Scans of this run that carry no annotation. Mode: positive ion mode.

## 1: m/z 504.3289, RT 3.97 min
111.118;4.0, 154.010;4.8, 195.085;4.4, 196.171;3.8, 197.142;3.8, 248.129;4.1, 270.093;3.6, 272.108;4.2, 274.212;3.7, 279.206;4.1, 290.197;4.4, 296.943;4.4, 323.763;4.6, 357.173;3.8, 369.208;3.8, 412.972;5.0, 428.280;7.8, 432.313;4.2, 436.286;5.4, 438.246;4.4, 441.485;4.6, 443.293;3.8, 444.310;6.8, 452.246;7.3, 452.286;4.4, 454.285;12.8, 457.315;3.8, 460.300;7.8, 472.295;6.6, 475.249;4.4, 476.235;4.5, 483.153;3.9, 486.189;4.0, 491.245;4.3, 502.222;6.8, 504.331;100.0

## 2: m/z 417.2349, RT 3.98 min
129.053;7.9, 138.090;6.7, 147.087;7.3, 147.841;7.9, 154.096;8.2, 162.091;7.2, 170.118;100.0, 171.120;15.2, 172.127;7.3, 175.167;6.0, 177.068;7.4, 187.112;5.9, 194.938;7.3, 219.000;6.4, 220.132;43.9, 221.136;13.2, 223.001;7.2, 224.006;8.9, 225.149;6.2, 248.124;11.6, 252.155;8.2, 253.076;6.4, 293.175;7.4, 301.221;6.3, 319.238;6.4, 327.729;6.0, 340.193;7.2, 343.125;8.0, 374.012;8.0, 383.182;9.4, 392.144;6.3, 393.126;6.2, 400.258;6.4, 402.327;6.4, 414.272;7.0, 415.337;6.4

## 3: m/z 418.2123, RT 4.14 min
151.040;3.0, 159.002;2.3, 166.094;2.6, 170.116;5.8, 182.083;3.5, 185.052;2.5, 197.162;2.6, 219.102;2.6, 237.130;2.6, 245.116;2.6, 257.180;2.6, 269.171;2.9, 287.184;2.6, 289.107;2.6, 290.133;2.6, 308.072;2.4, 322.772;2.7, 326.081;2.5, 331.158;2.4, 333.218;2.5, 337.125;4.2, 349.173;3.2, 363.073;2.4, 364.151;2.8, 367.711;2.4, 371.211;2.4, 372.355;3.0, 373.150;2.8, 380.099;2.4, 381.225;2.9, 386.209;4.6, 400.202;2.6, 401.136;2.4, 409.157;3.1, 415.206;2.4, 418.211;100.0

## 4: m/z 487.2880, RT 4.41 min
95.085;2.3, 97.026;2.6, 147.041;2.0, 178.055;2.8, 188.042;2.4, 204.029;2.0, 238.106;2.3, 256.064;2.2, 264.166;2.5, 265.176;2.1, 288.924;2.2, 347.204;2.6, 347.675;2.2, 349.905;2.4, 356.955;2.1, 382.220;2.4, 384.699;2.3, 392.980;2.2, 408.156;2.3, 413.125;2.6, 418.898;2.3, 432.498;2.1, 435.991;2.4, 436.279;2.2, 442.175;2.3, 449.045;2.4, 449.188;2.1, 451.492;2.5, 453.772;2.6, 456.214;15.9, 457.227;5.1, 458.232;2.3, 460.267;3.9, 464.867;3.5, 485.292;3.0, 487.288;100.0

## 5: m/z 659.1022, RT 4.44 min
181.077;10.0, 191.144;11.5, 221.843;9.6, 222.016;15.1, 223.027;10.2, 224.021;10.0, 266.864;10.6, 323.137;9.6, 332.278;9.6, 340.164;8.8, 343.129;9.4, 356.124;9.6, 364.040;9.0, 380.106;21.7, 381.112;14.1, 405.916;11.0, 424.094;70.2, 425.097;20.3, 425.154;8.8, 426.092;27.4, 426.226;9.0, 482.790;9.4, 517.368;12.5, 526.667;9.6, 553.086;9.2, 555.075;10.2, 579.142;9.0, 581.131;13.5, 623.124;50.9, 624.128;14.9, 625.125;24.7, 628.645;9.4, 656.315;11.0, 657.219;10.0, 657.258;12.1, 659.101;100.0

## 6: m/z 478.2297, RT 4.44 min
148.078;7.8, 162.124;6.0, 168.000;8.4, 193.086;6.1, 205.082;6.1, 233.126;6.5, 235.112;8.1, 253.095;6.2, 273.058;5.8, 281.108;6.1, 285.240;12.4, 303.252;8.5, 316.187;6.8, 329.681;6.8, 330.177;6.5, 336.262;6.7, 338.130;10.5, 338.159;6.2, 365.824;6.0, 377.182;6.7, 385.148;6.4, 386.215;7.8, 397.086;7.7, 403.118;6.1, 421.195;6.1, 425.967;6.0, 432.140;8.1, 432.279;6.4, 432.685;6.0, 446.720;7.2, 450.205;12.9, 475.249;6.1, 475.323;6.7, 475.462;6.8, 476.211;48.7, 478.231;100.0

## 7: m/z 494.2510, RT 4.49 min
105.072;8.3, 134.046;9.2, 143.086;9.6, 149.066;7.8, 164.071;7.6, 192.105;15.6, 193.107;8.2, 210.034;9.4, 223.126;7.8, 254.138;11.0, 255.234;8.0, 267.063;7.4, 288.917;13.8, 328.219;7.4, 368.868;8.5, 375.657;7.6, 381.139;8.2, 391.136;7.8, 395.921;13.6, 403.078;8.3, 413.271;7.6, 428.864;7.8, 443.935;9.8, 450.480;9.2, 453.658;10.1, 455.457;11.0, 457.286;7.8, 459.975;9.8, 461.240;8.7, 464.275;8.5, 465.249;8.2, 485.514;8.7, 491.272;8.0, 492.249;100.0, 492.315;7.8, 494.251;48.0

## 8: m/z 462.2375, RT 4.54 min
118.864;4.5, 124.085;4.1, 137.098;4.0, 160.075;4.5, 190.075;5.1, 192.017;5.3, 196.235;4.8, 211.209;5.2, 213.821;4.5, 217.116;3.9, 222.098;6.2, 257.899;4.8, 275.091;4.9, 300.165;4.9, 314.173;3.9, 336.178;4.4, 352.102;4.4, 362.951;4.9, 385.015;5.3, 391.143;8.5, 393.166;4.9, 396.278;4.9, 418.886;5.4, 420.713;4.2, 424.378;4.1, 428.229;4.4, 431.034;6.1, 432.311;13.2, 433.325;4.8, 438.242;4.1, 448.219;4.1, 449.249;5.4, 460.210;4.9, 460.270;4.8, 460.300;8.3, 462.234;100.0

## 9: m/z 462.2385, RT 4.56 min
148.078;1.2, 170.081;1.3, 172.056;1.3, 173.131;1.3, 193.006;1.5, 224.099;1.4, 225.084;1.4, 241.261;1.3, 248.051;1.4, 262.064;1.6, 263.106;1.3, 285.240;2.6, 301.204;1.4, 311.168;1.6, 316.092;1.3, 323.201;1.4, 332.118;1.5, 334.141;1.4, 342.179;1.3, 347.034;1.5, 359.898;1.9, 373.088;1.3, 374.177;1.3, 375.160;1.5, 414.152;1.3, 419.130;1.8, 428.707;1.4, 431.282;1.6, 432.221;1.5, 432.308;8.5, 444.124;1.7, 446.203;1.3, 447.305;1.5, 448.227;1.9, 459.236;2.4, 462.238;100.0

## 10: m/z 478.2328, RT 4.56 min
105.074;4.4, 120.904;3.8, 136.076;4.3, 150.091;5.9, 159.075;3.5, 160.070;3.5, 162.941;3.5, 163.058;3.6, 164.105;17.4, 166.081;3.6, 168.114;4.7, 174.095;5.1, 175.148;3.3, 181.055;3.9, 192.101;13.6, 218.118;3.8, 233.069;3.4, 234.167;3.9, 243.129;3.8, 315.194;3.4, 316.134;3.4, 337.135;3.5, 339.163;3.6, 342.241;3.8, 366.894;4.7, 369.139;3.4, 382.225;3.4, 382.722;3.3, 395.201;3.7, 439.092;3.4, 442.260;3.3, 445.035;3.7, 450.235;3.9, 460.176;3.4, 476.254;7.0, 478.232;100.0

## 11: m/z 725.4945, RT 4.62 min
96.080;4.0, 133.091;3.5, 137.058;4.1, 137.095;4.2, 196.133;6.8, 215.144;3.6, 222.183;11.6, 229.072;3.7, 249.127;3.5, 250.180;100.0, 251.185;13.8, 313.930;3.5, 362.137;3.9, 368.184;3.5, 387.327;3.8, 402.674;4.7, 411.263;21.8, 412.264;8.2, 456.992;3.6, 459.510;3.5, 486.242;3.3, 524.227;3.4, 542.673;3.4, 558.792;3.5, 595.382;16.2, 596.391;9.0, 635.707;3.6, 643.953;3.6, 645.297;3.4, 691.064;3.3, 708.471;26.2, 709.469;12.2, 710.464;7.0, 711.466;4.8, 721.851;4.1, 722.349;3.5

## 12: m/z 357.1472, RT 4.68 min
123.080;6.8, 126.827;6.2, 134.108;5.5, 149.095;5.8, 161.008;5.4, 170.998;6.5, 193.072;5.7, 208.117;5.7, 219.006;6.0, 234.036;5.2, 235.070;11.7, 236.074;5.1, 252.133;5.9, 260.141;5.3, 264.195;5.1, 275.114;5.2, 276.241;5.7, 278.163;5.5, 279.199;6.1, 280.132;6.1, 286.045;6.4, 296.189;5.3, 299.197;8.6, 303.117;5.8, 308.140;8.6, 323.162;5.8, 324.663;6.2, 327.124;5.5, 332.042;5.3, 332.180;5.7, 339.166;5.7, 346.148;5.5, 351.202;5.1, 355.168;5.8, 355.279;9.2, 357.146;100.0

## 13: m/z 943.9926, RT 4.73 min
207.056;6.3, 220.109;7.9, 254.103;8.3, 288.927;6.3, 327.189;8.3, 428.237;6.3, 439.246;6.9, 478.230;6.3, 480.240;7.6, 481.234;6.5, 486.314;11.5, 490.259;20.2, 491.229;9.8, 491.271;7.9, 492.232;13.4, 492.274;9.4, 495.121;9.0, 522.191;6.3, 571.296;6.3, 607.252;6.9, 609.722;7.2, 618.214;7.1, 638.605;7.4, 677.263;7.9, 717.360;7.6, 729.222;6.5, 734.968;7.2, 839.973;8.0, 852.201;6.8, 867.702;6.8, 888.362;7.1, 893.988;6.8, 941.363;7.4, 941.540;6.9, 942.004;7.2, 943.993;100.0

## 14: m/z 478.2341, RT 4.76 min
424.223;0.6, 475.717;0.7, 476.251;4.9, 478.234;100.0

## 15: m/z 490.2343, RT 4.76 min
109.065;5.0, 134.992;4.8, 149.136;4.9, 206.078;5.0, 238.094;6.0, 253.108;5.5, 258.100;5.0, 262.000;5.9, 296.761;6.7, 309.194;4.8, 313.253;5.4, 314.678;5.4, 331.284;4.6, 333.211;4.6, 337.139;5.2, 357.141;6.2, 362.134;5.4, 363.099;5.1, 364.120;5.0, 364.147;9.5, 384.157;4.8, 393.801;4.8, 396.480;5.5, 405.171;6.1, 412.143;5.0, 424.206;6.0, 428.101;6.2, 432.192;5.5, 444.183;5.1, 472.200;4.8, 485.843;5.8, 487.294;10.1, 487.329;12.2, 488.290;6.7, 488.322;5.5, 490.233;100.0

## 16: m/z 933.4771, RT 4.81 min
476.253;2.8, 477.254;1.5, 478.234;100.0, 479.237;22.9, 480.230;33.9, 481.232;5.6, 482.235;1.0

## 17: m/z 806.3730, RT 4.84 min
98.878;10.1, 127.107;9.0, 213.126;10.1, 262.142;9.0, 279.132;8.1, 280.182;8.5, 306.195;8.1, 330.162;10.4, 330.199;12.0, 332.140;7.2, 339.188;7.9, 342.145;9.0, 347.182;10.1, 349.254;7.2, 357.147;8.5, 374.201;9.7, 388.177;7.2, 390.306;8.5, 392.215;7.9, 401.700;8.5, 413.182;7.4, 430.237;10.4, 441.211;9.0, 458.237;9.0, 458.269;8.1, 460.209;7.4, 467.033;7.7, 478.231;100.0, 479.235;11.7, 480.234;17.4, 494.197;19.4, 518.192;7.6, 539.275;8.6, 576.326;9.2, 660.217;7.7, 806.374;20.9

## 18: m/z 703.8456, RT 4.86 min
133.086;10.1, 196.130;12.1, 202.103;10.1, 232.091;12.8, 248.099;9.8, 250.180;25.2, 257.105;13.9, 258.100;14.9, 259.108;9.8, 312.182;11.6, 388.250;13.8, 414.255;12.3, 424.228;61.5, 425.229;20.1, 426.226;11.3, 427.217;14.3, 432.195;17.6, 433.186;13.9, 434.015;9.8, 434.192;16.7, 438.169;24.5, 440.161;15.9, 456.246;12.9, 457.257;12.1, 458.220;15.9, 474.898;10.1, 475.224;77.6, 475.725;78.6, 476.221;100.0, 476.726;45.6, 477.219;30.0, 477.733;14.6, 478.222;14.6, 494.189;19.4, 497.184;18.9, 703.842;39.5

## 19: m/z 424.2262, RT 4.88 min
93.060;3.6, 111.950;3.9, 118.069;3.4, 135.029;3.4, 137.018;3.4, 137.060;6.2, 147.044;3.8, 164.072;6.1, 165.054;3.4, 173.068;3.4, 182.079;4.7, 183.021;5.0, 183.064;3.6, 200.047;4.3, 201.032;5.2, 207.176;4.5, 218.058;14.4, 218.110;3.4, 220.053;7.7, 248.092;3.4, 288.082;3.7, 309.202;3.6, 330.104;3.9, 352.681;3.8, 357.141;6.6, 370.238;4.0, 374.697;3.6, 382.707;4.7, 382.734;3.7, 387.676;4.6, 388.238;3.5, 406.219;4.9, 418.671;3.6, 422.212;4.7, 422.278;4.3, 424.225;100.0

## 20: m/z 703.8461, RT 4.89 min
206.198;8.0, 222.175;10.3, 248.102;10.0, 250.180;19.0, 251.196;9.4, 330.193;10.6, 415.135;7.5, 424.224;11.9, 424.268;8.3, 432.194;23.2, 438.166;16.1, 446.156;9.5, 456.183;10.1, 456.250;15.6, 458.172;9.7, 458.241;8.4, 459.224;9.4, 460.242;9.0, 474.249;10.0, 474.664;10.1, 474.755;10.0, 475.223;92.8, 475.527;7.6, 475.723;61.9, 476.220;100.0, 476.726;39.8, 477.225;48.0, 477.724;26.8, 478.229;11.9, 494.204;19.7, 496.195;7.8, 497.676;8.4, 532.181;8.0, 588.266;9.7, 669.120;7.8, 703.840;19.7

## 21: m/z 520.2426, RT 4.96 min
109.102;10.4, 111.978;6.0, 126.099;6.7, 133.105;5.5, 135.096;7.8, 140.111;5.9, 147.043;10.1, 157.095;5.8, 177.087;5.5, 184.008;5.6, 206.104;5.6, 225.022;5.8, 230.079;6.2, 241.196;6.2, 242.049;9.6, 243.052;6.2, 244.042;9.7, 263.000;5.9, 304.224;7.3, 306.240;5.8, 380.759;6.1, 389.327;5.6, 424.247;6.1, 424.485;6.1, 441.761;7.4, 446.194;6.0, 480.491;12.2, 480.974;6.1, 485.190;11.1, 486.190;30.9, 487.196;15.7, 498.493;5.9, 501.181;5.5, 507.494;6.5, 518.226;59.0, 520.241;100.0

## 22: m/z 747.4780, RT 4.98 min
134.041;2.1, 250.187;2.1, 255.033;2.7, 336.653;2.1, 348.202;2.2, 357.142;2.2, 382.726;2.4, 418.902;2.5, 426.263;2.1, 432.275;2.5, 463.358;2.1, 477.308;2.3, 478.204;2.5, 480.233;3.7, 497.214;2.2, 498.298;3.4, 499.329;2.4, 511.252;2.4, 553.750;2.1, 559.578;2.8, 563.119;2.2, 579.278;2.1, 583.232;2.6, 595.247;2.1, 610.233;2.1, 611.242;2.4, 627.060;2.1, 644.574;2.5, 660.237;2.2, 661.235;2.5, 684.321;3.5, 701.254;2.2, 716.396;2.4, 720.680;2.1, 720.953;2.7, 747.478;100.0

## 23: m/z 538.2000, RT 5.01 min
136.086;4.7, 163.058;4.3, 222.116;4.7, 223.004;4.9, 245.759;4.8, 280.015;4.7, 313.662;5.5, 317.119;5.1, 330.162;4.5, 333.149;4.2, 362.074;8.3, 362.169;5.7, 363.126;4.3, 376.132;5.7, 378.173;4.3, 382.227;9.2, 387.919;4.5, 394.177;4.8, 395.893;4.3, 405.996;4.5, 454.916;4.8, 479.110;4.6, 488.232;6.1, 493.272;6.6, 498.488;9.2, 498.993;8.2, 501.007;4.4, 507.496;28.0, 507.671;5.4, 509.993;5.1, 521.255;4.3, 527.901;4.7, 536.140;4.9, 536.237;14.2, 536.267;19.6, 538.201;100.0

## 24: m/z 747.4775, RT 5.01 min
203.055;5.2, 242.038;4.2, 310.918;4.0, 315.190;3.6, 336.248;3.5, 337.219;4.2, 339.185;4.0, 365.238;3.7, 368.654;5.4, 387.084;4.1, 392.223;9.3, 403.222;3.8, 421.236;4.0, 430.291;3.8, 431.130;3.8, 432.788;3.9, 436.215;5.9, 453.985;4.3, 476.287;4.1, 477.274;3.6, 480.247;3.8, 484.186;4.0, 491.250;4.2, 498.310;10.0, 513.261;4.4, 536.289;5.5, 536.326;3.8, 539.234;3.5, 572.167;4.7, 595.250;5.0, 622.731;4.5, 680.401;4.0, 703.182;3.6, 706.358;3.8, 729.298;4.0, 747.477;100.0

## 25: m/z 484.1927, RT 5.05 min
113.094;9.2, 130.141;9.2, 136.056;9.4, 157.095;9.4, 162.058;9.2, 167.029;13.7, 171.050;9.2, 182.015;19.6, 189.160;16.1, 222.160;13.4, 225.021;12.2, 225.060;9.5, 230.090;12.3, 242.051;11.8, 243.070;9.5, 244.111;16.0, 246.090;9.5, 258.099;9.7, 278.024;63.9, 358.227;9.2, 400.104;11.1, 404.222;10.4, 430.120;10.1, 436.258;25.3, 437.266;19.1, 450.230;12.5, 452.245;29.5, 454.273;14.2, 455.276;13.4, 457.401;10.1, 467.651;11.3, 469.294;11.6, 480.233;10.2, 481.232;91.2, 482.238;44.8, 484.191;100.0

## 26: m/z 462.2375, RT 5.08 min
119.051;2.8, 147.041;2.7, 161.115;2.8, 163.043;2.8, 163.104;3.7, 165.054;3.5, 174.046;3.0, 174.951;4.1, 199.014;3.5, 203.049;4.1, 204.063;3.5, 209.026;3.2, 219.204;2.8, 221.073;3.0, 221.147;3.1, 239.247;3.0, 288.211;3.0, 297.142;3.0, 309.096;3.2, 315.183;2.9, 333.142;3.0, 354.241;2.8, 358.156;3.0, 368.262;3.2, 405.166;3.0, 410.220;3.5, 411.016;3.4, 416.848;2.8, 417.136;2.8, 424.227;3.1, 426.111;4.1, 428.227;3.5, 455.734;2.9, 459.245;3.2, 460.231;3.9, 462.237;100.0

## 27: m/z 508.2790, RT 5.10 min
152.952;3.3, 165.093;2.8, 215.276;2.8, 221.049;3.1, 223.140;3.7, 270.224;3.5, 341.200;2.7, 351.139;2.7, 372.977;2.7, 373.719;3.3, 389.697;3.6, 405.351;3.3, 413.154;2.7, 417.807;3.1, 422.245;3.1, 425.051;2.8, 425.696;3.6, 426.074;3.1, 429.144;2.7, 429.292;3.0, 436.901;3.3, 439.147;3.2, 446.253;2.8, 446.850;4.6, 447.156;3.4, 464.348;3.2, 472.298;10.1, 484.848;3.2, 490.188;3.3, 492.270;4.9, 493.263;5.0, 501.215;3.8, 505.719;3.8, 506.256;14.9, 506.775;2.8, 508.280;100.0

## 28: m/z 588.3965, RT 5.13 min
231.176;7.6, 233.923;6.7, 246.058;5.7, 248.125;6.8, 261.079;5.9, 279.150;6.0, 280.165;7.8, 299.249;7.1, 306.136;5.9, 342.893;6.8, 363.247;6.0, 372.366;6.3, 382.224;5.7, 421.166;6.0, 424.088;7.1, 444.065;6.0, 450.311;5.7, 460.185;5.7, 473.693;7.0, 477.113;5.7, 509.229;7.1, 511.135;6.0, 513.063;6.2, 524.258;6.5, 531.286;6.8, 536.515;7.0, 558.204;6.3, 574.984;6.3, 586.814;7.4, 588.395;100.0

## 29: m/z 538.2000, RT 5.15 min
132.995;5.7, 134.976;5.6, 242.094;5.6, 270.925;5.8, 285.098;8.6, 286.105;8.2, 320.891;5.6, 326.157;5.5, 342.149;5.7, 376.228;5.6, 379.188;8.5, 382.738;5.7, 392.657;6.3, 401.110;5.7, 404.490;6.7, 423.883;6.3, 448.139;5.8, 470.217;6.4, 472.312;5.8, 480.485;18.8, 480.964;5.7, 487.485;5.8, 489.271;9.9, 489.479;7.3, 498.494;19.8, 498.989;18.2, 507.496;29.4, 516.486;11.3, 519.003;11.0, 519.259;5.7, 519.500;6.9, 528.491;11.3, 535.263;9.0, 536.244;52.6, 536.320;8.1, 538.205;100.0

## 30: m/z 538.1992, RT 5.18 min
112.047;6.1, 173.047;6.5, 247.926;6.7, 249.115;6.3, 269.015;6.2, 283.128;6.1, 320.139;7.3, 321.065;9.6, 322.082;6.8, 327.293;6.3, 350.084;6.5, 350.405;6.5, 362.108;8.7, 383.237;6.8, 437.161;7.2, 472.312;6.1, 480.484;13.5, 480.973;7.2, 489.468;6.3, 489.494;8.3, 489.583;6.3, 494.189;7.7, 495.203;9.2, 496.189;6.7, 498.490;50.5, 507.495;37.8, 508.006;11.0, 508.493;6.3, 516.499;6.3, 518.214;7.6, 519.482;11.7, 523.010;6.2, 528.493;9.9, 535.179;7.0, 536.240;62.0, 538.197;100.0

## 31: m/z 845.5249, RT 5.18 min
240.097;10.5, 278.209;8.9, 287.080;10.1, 313.035;9.3, 315.151;8.3, 361.993;9.3, 382.220;9.7, 399.283;8.1, 399.963;7.2, 439.209;7.6, 464.230;5.8, 472.299;5.2, 474.846;7.4, 478.239;7.4, 479.241;8.1, 510.283;10.1, 535.203;7.6, 543.615;7.6, 610.671;7.6, 649.333;7.4, 651.871;7.4, 676.968;8.1, 689.046;7.6, 707.199;8.5, 740.948;12.4, 755.566;10.3, 769.399;7.6, 771.421;9.3, 808.001;45.2, 809.002;6.4, 838.405;8.9, 845.521;100.0

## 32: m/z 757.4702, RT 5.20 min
157.098;9.5, 159.135;9.3, 169.103;6.9, 226.135;9.5, 279.143;6.7, 306.122;7.1, 306.146;8.7, 311.150;8.0, 356.046;6.9, 359.132;7.6, 361.955;8.9, 384.223;7.8, 424.243;6.9, 429.189;6.9, 433.004;8.7, 433.252;7.1, 439.238;6.9, 444.237;7.3, 449.256;9.1, 462.313;7.3, 530.997;7.8, 544.882;7.5, 551.303;6.9, 558.801;6.9, 574.932;7.1, 580.375;7.1, 655.474;7.3, 661.552;8.2, 698.298;6.9, 700.635;7.5, 709.339;6.9, 711.801;7.6, 711.955;11.6, 713.953;9.1, 754.013;9.3, 757.469;100.0

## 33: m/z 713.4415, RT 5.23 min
163.035;5.3, 172.127;4.5, 243.134;7.3, 249.149;5.1, 270.126;5.3, 279.067;4.8, 297.114;5.3, 297.152;7.7, 309.047;4.7, 327.157;5.8, 357.141;4.2, 393.193;6.3, 401.154;4.7, 401.262;5.7, 429.206;5.8, 434.803;7.3, 465.988;5.2, 478.200;5.3, 480.222;5.1, 508.286;5.6, 545.222;4.5, 583.129;5.1, 595.544;4.6, 595.733;4.5, 598.267;5.5, 601.074;4.6, 622.811;4.6, 633.346;4.7, 634.062;4.5, 668.075;4.7, 670.346;6.4, 696.468;3.8, 702.069;4.6, 709.467;3.8, 710.501;4.8, 713.443;100.0

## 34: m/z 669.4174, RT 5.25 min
125.096;4.6, 224.081;4.5, 253.076;4.7, 258.139;5.7, 274.880;4.9, 281.112;5.5, 282.054;5.7, 339.159;4.6, 349.158;5.4, 355.911;5.7, 357.145;4.9, 357.191;4.5, 419.241;6.2, 421.191;4.8, 424.096;4.5, 460.219;4.7, 486.032;4.5, 486.207;4.5, 525.672;5.3, 538.259;5.2, 560.172;5.3, 562.180;5.3, 572.953;7.4, 594.269;10.0, 599.270;5.7, 605.523;4.7, 613.254;5.3, 633.045;4.8, 637.254;5.8, 650.226;6.2, 651.399;5.7, 653.275;7.3, 654.318;7.2, 666.743;5.7, 667.236;8.1, 669.414;100.0

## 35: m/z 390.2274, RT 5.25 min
119.079;11.5, 121.064;9.7, 123.080;9.3, 134.018;8.2, 136.060;9.7, 145.021;10.2, 149.024;10.4, 150.032;8.8, 165.024;11.5, 171.118;9.9, 175.061;9.3, 249.109;8.2, 251.041;10.8, 271.256;9.7, 279.160;8.4, 279.193;8.2, 287.127;9.7, 292.208;13.7, 304.054;12.8, 305.141;9.7, 311.150;9.9, 313.179;9.3, 327.157;9.7, 338.178;8.8, 340.058;11.0, 344.137;11.3, 351.165;9.3, 358.054;10.2, 358.192;19.4, 362.179;8.2, 368.069;9.9, 371.115;8.8, 387.226;20.5, 388.195;10.2, 388.223;11.3, 390.226;100.0

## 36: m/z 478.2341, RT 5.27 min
119.049;1.0, 180.114;0.8, 185.038;1.0, 192.095;0.9, 217.839;1.0, 242.084;0.9, 242.128;0.9, 244.080;1.1, 257.126;0.8, 289.147;1.0, 293.128;1.0, 294.047;1.0, 312.845;1.0, 319.121;0.9, 334.211;1.0, 341.210;0.8, 351.154;0.9, 352.147;1.0, 362.432;0.9, 376.082;0.8, 378.912;0.9, 387.141;1.0, 388.154;1.3, 389.657;0.9, 393.170;0.8, 401.154;0.9, 406.202;0.8, 445.997;0.9, 450.234;1.6, 451.135;0.9, 457.388;0.9, 459.032;1.0, 475.206;1.3, 475.862;0.9, 476.254;22.2, 478.234;100.0

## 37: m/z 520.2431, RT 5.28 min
95.008;4.0, 158.967;4.3, 161.061;3.7, 177.021;4.4, 178.087;4.4, 182.045;4.3, 184.000;3.8, 225.024;5.1, 240.807;4.4, 263.132;3.5, 267.170;3.7, 291.984;3.7, 301.180;7.2, 313.172;3.7, 329.653;4.0, 388.134;3.7, 407.208;4.7, 431.047;3.9, 437.859;4.5, 449.037;3.7, 451.485;4.2, 454.961;4.6, 457.030;5.1, 460.221;4.7, 461.830;4.1, 470.251;3.9, 480.484;3.9, 480.994;3.7, 486.185;12.6, 489.689;3.9, 498.485;6.2, 507.494;4.5, 507.963;3.7, 508.497;4.0, 518.233;12.8, 520.241;100.0

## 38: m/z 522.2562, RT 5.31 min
133.080;4.3, 192.108;3.7, 220.742;4.4, 232.203;4.0, 235.103;3.7, 236.135;4.7, 251.158;4.7, 259.080;4.0, 268.855;4.9, 270.121;6.1, 276.198;3.8, 279.187;4.4, 301.166;6.9, 313.172;6.2, 319.932;3.7, 321.137;4.6, 379.681;5.7, 380.336;4.0, 418.654;4.3, 447.991;3.8, 448.122;4.3, 452.785;3.8, 457.213;4.4, 460.231;6.9, 461.236;4.2, 462.219;3.9, 486.760;4.6, 492.282;4.2, 498.493;5.1, 509.593;4.1, 512.841;4.2, 519.222;6.8, 519.268;5.3, 520.243;83.0, 520.332;4.4, 522.255;100.0

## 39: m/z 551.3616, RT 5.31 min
109.100;3.2, 121.099;4.1, 207.105;3.7, 219.767;3.1, 245.066;3.7, 251.131;5.0, 252.937;3.8, 253.127;4.0, 263.131;45.5, 264.134;6.0, 265.140;5.5, 269.149;3.8, 279.195;4.6, 281.142;52.5, 282.145;11.2, 283.145;4.4, 295.158;73.0, 296.161;8.2, 297.152;3.2, 299.154;7.2, 300.156;5.2, 303.190;3.3, 313.167;75.5, 314.170;5.9, 315.175;3.5, 317.163;5.5, 331.180;19.4, 332.183;6.7, 366.163;3.3, 421.734;3.6, 442.728;3.4, 537.369;4.7, 538.001;4.2, 548.302;3.2, 549.344;4.3, 551.361;100.0

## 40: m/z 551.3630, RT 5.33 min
116.870;1.2, 133.006;1.2, 165.057;1.1, 251.133;3.6, 255.160;1.5, 263.131;26.5, 264.132;4.3, 265.142;1.5, 266.120;2.3, 269.137;1.6, 271.139;1.8, 275.161;1.1, 275.195;1.4, 279.190;3.3, 281.142;22.7, 282.147;5.2, 283.155;1.9, 289.967;1.2, 295.159;38.5, 296.164;5.8, 299.154;12.2, 300.156;3.4, 313.167;52.1, 314.173;10.9, 315.181;2.1, 317.159;2.5, 331.180;11.6, 332.182;1.2, 335.162;1.2, 364.152;1.1, 519.340;1.4, 526.992;1.2, 537.377;2.1, 548.302;1.5, 549.314;2.1, 551.361;100.0

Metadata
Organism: Cyanobacteria
MS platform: maXis
Preparation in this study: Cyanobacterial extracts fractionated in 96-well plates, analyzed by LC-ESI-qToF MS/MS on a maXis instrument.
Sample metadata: method: LC-ESI-qToF MS/MS, maXis
Project: Cyanobacteria
